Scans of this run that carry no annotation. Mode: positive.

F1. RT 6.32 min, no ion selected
peak_mz	150.1000	156.1000	194.0000
I	100	48	4

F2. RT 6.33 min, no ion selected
peak_mz	150.1000	156.1000	194.0000
I	100	47	9

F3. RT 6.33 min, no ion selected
peak_mz	150.1000	156.1000	194.0000
I	100	38	7

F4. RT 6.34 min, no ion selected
peak_mz	150.1000	156.1000	194.0000
I	100	37	7

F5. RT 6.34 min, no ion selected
peak_mz	150.1000	156.1000	194.0000
I	100	45	5

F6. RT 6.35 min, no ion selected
peak_mz	150.1000	156.1000	194.0000
I	100	45	6

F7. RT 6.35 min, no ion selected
peak_mz	150.1000	156.1000	194.0000
I	100	40	9

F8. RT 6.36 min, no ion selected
peak_mz	150.1000	156.1000	194.0000
I	100	41	8

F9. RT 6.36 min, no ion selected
peak_mz	150.1000	156.1000	194.0000
I	100	39	10

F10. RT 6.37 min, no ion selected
peak_mz	150.1000	156.1000	194.0000
I	100	46	9

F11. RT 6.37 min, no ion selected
peak_mz	150.1000	156.1000	194.0000	208.0000
I	100	37	7	3

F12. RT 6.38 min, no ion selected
peak_mz	150.1000	156.1000	194.0000	208.0000
I	100	44	8	3

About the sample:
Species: Mus musculus
MS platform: Waters Xevo-TQ-S
Preparation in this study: Frozen liver (~25 mg) extracted with methanol:water:chloroform with 13C/15N amino acid internal standards; polar phase dried, reconstituted in tributylamine/acetic acid; ion-pair reversed-phase UPLC (HSS T3) on Xevo TQ-S.
Study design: Mice were dosed with TCDD at six dose levels every 4 days for 28 days to test whether dose-dependent disruption of propionyl-CoA metabolism produces toxic intermediates contributing to hepatotoxicity. Polar liver metabolites were profiled across the dose series, with vehicle-treated mice as controls.
Run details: dose: 0.0 microgram per kilogram; treatment: vehicle control; method: ion-pair reversed phase LC-MS/MS, Xevo TQ-S; time: 28 days; material: Liver
Title: Prj171 Mm TCDD RDDR-28D Male
